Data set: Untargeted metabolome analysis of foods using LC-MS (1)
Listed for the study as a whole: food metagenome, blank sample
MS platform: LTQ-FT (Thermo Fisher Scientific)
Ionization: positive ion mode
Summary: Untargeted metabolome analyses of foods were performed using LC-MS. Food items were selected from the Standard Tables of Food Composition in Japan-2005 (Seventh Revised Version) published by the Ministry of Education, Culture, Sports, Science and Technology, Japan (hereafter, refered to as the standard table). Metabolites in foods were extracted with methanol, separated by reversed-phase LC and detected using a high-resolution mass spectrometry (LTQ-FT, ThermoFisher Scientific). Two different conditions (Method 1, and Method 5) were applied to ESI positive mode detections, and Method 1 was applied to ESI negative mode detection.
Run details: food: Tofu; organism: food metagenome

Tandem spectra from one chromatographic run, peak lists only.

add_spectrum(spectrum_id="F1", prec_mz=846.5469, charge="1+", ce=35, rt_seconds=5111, mz_values=[688.484,728.504,787.268,792.518,809.476,810.485,828.445], intensity_values=[313,577,32,125,72,657,999])

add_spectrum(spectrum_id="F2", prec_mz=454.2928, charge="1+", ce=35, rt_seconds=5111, mz_values=[291.103,393.255,436.253], intensity_values=[21,38,999])

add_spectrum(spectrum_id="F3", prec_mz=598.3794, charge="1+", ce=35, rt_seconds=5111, mz_values=[229.211,239.051,335.253,345.369,383.282,401.210,425.916,436.044,478.305,509.410,518.232,521.462,526.694,531.404,545.290,552.665,555.217,562.864,579.391,580.797,581.488,589.003], intensity_values=[33,22,25,66,116,999,62,42,49,57,59,29,92,21,41,22,37,187,114,51,41,33])

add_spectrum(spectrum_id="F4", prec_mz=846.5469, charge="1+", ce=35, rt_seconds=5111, mz_values=[351.954,471.795,489.438,536.649,645.226,655.327,689.487,690.631,710.667,728.479,729.517,730.466,762.692,785.339,788.641,793.347,794.768,811.421,812.400,813.049,829.406,830.569], intensity_values=[70,39,45,52,27,91,263,178,35,150,438,318,21,35,38,39,42,466,646,60,724,999])

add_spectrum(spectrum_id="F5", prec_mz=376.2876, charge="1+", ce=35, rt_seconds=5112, mz_values=[157.160,193.233,207.202,214.038,228.885,236.139,262.131,271.222,285.691,299.052,305.255,309.178,316.064,316.996,318.207,322.962,327.239,335.378,341.229,352.903,356.187,357.998,359.001,361.170], intensity_values=[24,56,22,27,35,30,73,72,55,47,37,37,21,24,53,51,148,88,999,36,43,169,478,33])

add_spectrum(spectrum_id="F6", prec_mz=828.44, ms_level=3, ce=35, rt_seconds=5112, mz_values=[281.789,286.264,394.550,607.893,688.661,728.337,730.489,774.425,792.529,810.456,811.093], intensity_values=[42,21,48,39,32,132,44,29,91,999,76])

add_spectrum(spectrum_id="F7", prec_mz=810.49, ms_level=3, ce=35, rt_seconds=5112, mz_values=[337.656,407.184,516.415,627.072,725.488,792.663], intensity_values=[156,124,999,483,531,819])

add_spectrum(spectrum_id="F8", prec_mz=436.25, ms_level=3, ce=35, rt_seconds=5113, mz_values=[282.369,323.357,338.337,393.133,418.319], intensity_values=[40,41,61,999,115])

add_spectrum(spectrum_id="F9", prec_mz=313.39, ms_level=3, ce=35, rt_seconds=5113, mz_values=[95.036,97.061,98.758,107.002,108.884,111.145,112.801,123.060,123.913,124.599,130.840,137.351,150.605,163.192,165.195,173.126,187.246,201.279,221.230,237.259,239.113,245.779,257.341,263.981,297.798], intensity_values=[314,323,47,67,352,76,26,131,99,44,47,318,96,61,75,182,30,89,134,47,338,210,999,70,44])

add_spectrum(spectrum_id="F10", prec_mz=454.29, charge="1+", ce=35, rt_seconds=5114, mz_values=[313.320,393.261,436.187], intensity_values=[400,44,999])

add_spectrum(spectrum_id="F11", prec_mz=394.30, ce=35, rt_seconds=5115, mz_values=[173.119,176.885,183.076,185.175,219.124,221.129,227.174,237.247,240.938,266.984,271.053,279.051,279.753,295.190,297.146,305.877,322.170,323.340,333.312,341.224,348.394,352.269,362.883,376.246,377.370,379.837,384.710,385.319], intensity_values=[75,31,167,46,41,60,31,72,90,98,28,28,40,113,43,159,151,185,170,824,74,149,54,999,409,141,153,31])

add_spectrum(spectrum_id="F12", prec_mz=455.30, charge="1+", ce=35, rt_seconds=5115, mz_values=[313.289,393.177,394.220,419.229,436.185,437.230], intensity_values=[398,46,21,27,999,625])

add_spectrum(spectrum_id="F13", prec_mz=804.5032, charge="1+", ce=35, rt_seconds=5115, mz_values=[329.190,337.280,365.386,474.581,491.321,532.352,546.621,609.495,614.651,619.274,627.511,628.556,632.152,633.355,645.621,646.410,654.562,668.890,686.492,725.443,745.471,750.258,756.576,758.066,768.383,785.343,786.259,787.195], intensity_values=[115,60,101,45,182,45,63,291,72,47,323,110,266,65,458,65,278,174,209,235,48,349,57,184,868,97,999,475])

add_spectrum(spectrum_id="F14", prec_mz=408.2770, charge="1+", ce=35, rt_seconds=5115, mz_values=[172.976,183.129,203.069,215.128,218.238,231.147,241.301,245.075,249.295,251.155,257.323,265.010,269.305,273.300,279.301,308.175,310.906,338.957,341.264,343.236,347.058,355.304,358.907,367.361,373.116,380.658,390.411,391.145], intensity_values=[132,103,100,150,47,76,91,158,63,55,130,167,52,45,46,49,48,61,657,54,86,127,272,77,119,59,999,384])

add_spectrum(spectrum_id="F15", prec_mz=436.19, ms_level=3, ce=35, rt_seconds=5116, mz_values=[282.271,313.399,357.373,393.104,418.280], intensity_values=[54,31,24,999,83])

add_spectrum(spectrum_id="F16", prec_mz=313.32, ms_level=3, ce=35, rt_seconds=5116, mz_values=[95.148,99.088,109.026,123.078,124.984,131.277,135.130,150.985,157.004,187.167,221.178,239.081,257.294], intensity_values=[204,115,86,136,266,68,33,109,45,75,51,357,999])

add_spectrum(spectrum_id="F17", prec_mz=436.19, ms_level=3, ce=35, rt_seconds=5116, mz_values=[118.177,295.841,310.501,351.238,393.258], intensity_values=[202,311,412,125,999])

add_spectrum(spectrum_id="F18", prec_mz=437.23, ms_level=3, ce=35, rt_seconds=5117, mz_values=[282.389,283.524,313.497,339.608,364.299,393.278,394.159,395.294,415.777,419.396], intensity_values=[66,22,90,49,22,428,999,25,59,102])

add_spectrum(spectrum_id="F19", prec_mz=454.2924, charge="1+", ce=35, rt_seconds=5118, mz_values=[313.370,314.365,393.246,394.267,436.274,437.211], intensity_values=[386,370,52,75,685,999])

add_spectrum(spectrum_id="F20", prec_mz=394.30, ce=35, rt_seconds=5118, mz_values=[141.937,180.974,199.223,207.198,208.267,236.211,249.027,259.186,260.953,271.226,281.305,294.102,305.980,316.772,320.176,323.182,323.819,329.233,334.199,340.249,341.375,346.689,348.261,352.384,359.115,374.058,376.310,377.366], intensity_values=[103,41,51,83,56,61,46,56,142,167,127,142,92,136,55,85,42,65,148,126,999,58,168,88,217,54,299,83])

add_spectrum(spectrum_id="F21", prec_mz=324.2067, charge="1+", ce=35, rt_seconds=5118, mz_values=[212.124,268.133], intensity_values=[34,999])

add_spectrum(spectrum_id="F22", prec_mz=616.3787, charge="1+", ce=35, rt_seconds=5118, mz_values=[181.079,291.350,309.121,315.978,323.107,367.315,412.438,413.268,424.955,427.097,483.361,497.465,541.165,555.461,575.239,599.207], intensity_values=[25,33,69,31,41,297,27,37,67,23,245,47,716,107,56,999])

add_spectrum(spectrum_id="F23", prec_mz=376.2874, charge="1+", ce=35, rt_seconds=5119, mz_values=[112.936,180.968,201.144,229.038,261.209,269.095,312.902,323.216,327.151,331.005,341.262,345.121,358.292,359.151], intensity_values=[41,49,36,30,31,29,34,54,127,28,999,39,244,246])

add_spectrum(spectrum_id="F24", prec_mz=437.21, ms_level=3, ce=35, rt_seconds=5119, mz_values=[187.020,313.369,314.270,339.322,363.263,394.164,399.469,419.144], intensity_values=[29,67,29,40,24,999,22,32])

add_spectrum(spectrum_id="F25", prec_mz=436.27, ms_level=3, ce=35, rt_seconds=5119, mz_values=[282.281,368.790,393.306,418.244], intensity_values=[103,58,999,132])

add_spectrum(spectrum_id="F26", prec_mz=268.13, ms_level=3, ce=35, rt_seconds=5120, mz_values=[212.130,252.070], intensity_values=[999,71])

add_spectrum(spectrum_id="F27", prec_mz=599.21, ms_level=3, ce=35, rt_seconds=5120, mz_values=[233.208,235.079,247.575,250.978,291.180,293.273,323.556,331.176,355.290,363.300,367.148,381.037,406.431,407.402,458.138,465.064,483.132,523.018,534.467,541.166,555.359,580.986], intensity_values=[160,82,71,289,75,141,223,61,226,50,619,339,130,124,100,287,521,109,223,999,56,434])

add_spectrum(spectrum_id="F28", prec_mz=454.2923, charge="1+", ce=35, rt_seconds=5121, mz_values=[313.363,314.343,393.162,436.228,437.183], intensity_values=[493,218,46,999,553])

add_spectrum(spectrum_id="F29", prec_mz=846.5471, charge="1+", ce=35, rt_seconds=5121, mz_values=[439.431,552.547,554.494,617.359,628.568,679.603,688.466,689.576,720.749,728.026,728.669,729.590,792.081,792.712,793.806,810.588,811.525,828.520,829.503], intensity_values=[49,30,30,25,34,27,484,200,22,98,259,381,22,137,50,302,522,999,633])

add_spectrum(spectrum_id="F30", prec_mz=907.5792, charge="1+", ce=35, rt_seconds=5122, mz_values=[279.282,311.205,313.111,393.381,454.139,592.407,600.358,641.353,648.035,749.426,843.851,871.197,889.604], intensity_values=[283,133,192,84,999,279,104,469,440,192,372,360,973])

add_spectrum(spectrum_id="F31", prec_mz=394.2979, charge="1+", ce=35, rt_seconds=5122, mz_values=[155.187,170.151,185.078,213.995,271.087,299.844,330.805,341.320,345.389,349.958,376.347,377.461], intensity_values=[127,289,129,401,500,267,236,999,233,881,187,507])

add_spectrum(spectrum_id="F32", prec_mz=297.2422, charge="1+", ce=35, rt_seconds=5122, mz_values=[168.957,183.165,197.054,211.243,221.095,225.061,227.033,237.115,239.124,243.302,251.237,257.085,261.277,279.143], intensity_values=[44,26,61,37,35,21,21,39,141,43,37,26,57,999])

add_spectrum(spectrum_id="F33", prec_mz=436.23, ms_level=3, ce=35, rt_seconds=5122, mz_values=[282.324,392.632,393.280,418.444], intensity_values=[77,46,999,39])

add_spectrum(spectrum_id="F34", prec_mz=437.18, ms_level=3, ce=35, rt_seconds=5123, mz_values=[282.608,283.304,358.978,393.871,394.529], intensity_values=[39,21,26,999,50])

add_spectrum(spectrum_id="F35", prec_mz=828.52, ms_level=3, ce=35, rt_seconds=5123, mz_values=[719.371,728.473,810.507], intensity_values=[31,54,999])

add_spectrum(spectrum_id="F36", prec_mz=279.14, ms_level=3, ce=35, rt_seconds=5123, mz_values=[80.994,95.064,106.990,109.130,119.180,123.024,133.031,139.250,145.065,154.974,163.229,168.926,179.037,183.152,187.142,195.095,196.901,201.247,205.293,213.228,221.253,223.186,229.764,233.196,237.436,243.292,251.177,261.170], intensity_values=[53,130,54,48,118,141,72,54,119,137,77,297,58,96,89,105,87,131,91,62,306,58,69,210,160,402,81,999])

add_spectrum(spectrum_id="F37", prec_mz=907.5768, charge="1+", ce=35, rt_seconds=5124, mz_values=[393.216,429.215,436.276,454.231,489.673,647.587,735.652,749.532,845.927,861.479], intensity_values=[72,170,230,999,33,37,49,40,84,25])

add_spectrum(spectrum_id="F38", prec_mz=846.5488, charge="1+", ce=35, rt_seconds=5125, mz_values=[670.477,688.394,689.430,728.431,729.632,792.600,793.561,810.522,811.620,828.437,829.508], intensity_values=[27,544,196,548,348,87,109,544,363,999,569])

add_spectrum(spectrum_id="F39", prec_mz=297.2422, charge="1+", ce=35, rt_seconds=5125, mz_values=[197.033,210.918,221.098,237.203,239.140,243.099,253.119,255.286,257.100,261.287,279.285], intensity_values=[38,35,37,31,125,23,35,22,27,37,999])

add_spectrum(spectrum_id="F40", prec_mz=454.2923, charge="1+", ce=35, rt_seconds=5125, mz_values=[313.175,314.288,315.300,394.261,396.413,425.360,437.159,438.159], intensity_values=[179,477,331,71,23,27,999,958])

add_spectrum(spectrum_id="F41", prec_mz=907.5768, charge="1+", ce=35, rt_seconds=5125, mz_values=[411.296,436.235,437.287,454.295,455.299,538.208,629.932,704.945,725.336,735.838,756.534,808.741,847.122,870.332,872.155,891.679], intensity_values=[120,115,86,999,608,57,61,101,165,45,61,45,89,105,112,79])

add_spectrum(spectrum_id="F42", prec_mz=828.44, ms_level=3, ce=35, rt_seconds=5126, mz_values=[534.214,792.618,810.553], intensity_values=[192,100,999])

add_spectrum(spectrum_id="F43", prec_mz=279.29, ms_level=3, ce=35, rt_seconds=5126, mz_values=[81.033,95.036,96.975,109.017,118.879,121.039,132.944,134.969,137.048,142.825,147.365,149.094,161.078,167.037,169.131,173.151,181.079,183.038,197.230,200.855,202.973,219.187,221.117,223.283,233.365,237.153,243.196,261.240], intensity_values=[38,66,73,64,60,54,78,43,38,76,38,106,80,37,73,103,62,99,42,36,101,84,370,38,38,160,478,999])

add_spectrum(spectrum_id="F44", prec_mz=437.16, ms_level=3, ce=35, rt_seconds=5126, mz_values=[330.029,393.455,394.274,419.603], intensity_values=[456,621,999,441])

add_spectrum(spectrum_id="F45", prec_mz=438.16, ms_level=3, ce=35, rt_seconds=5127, mz_values=[274.312,394.367,395.264], intensity_values=[64,122,999])

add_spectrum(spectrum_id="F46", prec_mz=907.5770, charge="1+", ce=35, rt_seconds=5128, mz_values=[272.202,436.381,454.165,495.500,600.186,612.998,719.502,733.123,819.755,848.065,860.932,889.297], intensity_values=[40,213,999,49,28,94,130,147,96,162,116,60])

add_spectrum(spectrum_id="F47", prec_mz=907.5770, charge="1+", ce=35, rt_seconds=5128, mz_values=[313.344,436.325,437.017,454.204,455.200,464.650,564.876,585.264,631.486,689.457,719.301,720.414,748.858,787.169,807.039,821.935,826.540,837.628,847.703,848.613,849.343,890.285,891.615], intensity_values=[30,129,135,999,835,28,40,80,81,55,24,26,25,39,72,43,32,21,28,41,63,60,37])

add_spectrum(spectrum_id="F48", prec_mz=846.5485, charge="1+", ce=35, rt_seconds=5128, mz_values=[421.242,574.386,688.486,689.545,728.015,728.634,729.443,748.365,786.282,792.815,793.586,810.583,811.530,828.451,829.458], intensity_values=[35,29,755,431,49,440,470,51,53,230,116,463,568,849,999])

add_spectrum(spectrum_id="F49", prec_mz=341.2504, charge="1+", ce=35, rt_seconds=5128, mz_values=[247.282,299.363,305.363,323.353], intensity_values=[68,23,33,999])

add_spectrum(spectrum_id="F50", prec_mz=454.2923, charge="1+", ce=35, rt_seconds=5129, mz_values=[313.366,314.285,394.140,395.333,437.264,438.224], intensity_values=[92,393,32,34,999,601])

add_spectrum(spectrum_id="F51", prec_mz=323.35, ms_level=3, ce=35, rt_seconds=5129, mz_values=[99.044,115.077,116.606,121.176,129.036,131.183,135.027,138.845,143.110,149.015,151.089,155.192,156.935,161.275,168.988,179.521,180.970,183.041,186.912,197.032,227.155,247.186,248.799,279.326,281.290,287.227,303.356,305.239], intensity_values=[62,225,163,97,200,202,104,56,131,63,227,195,339,360,601,162,137,895,397,564,134,187,173,379,114,457,49,999])
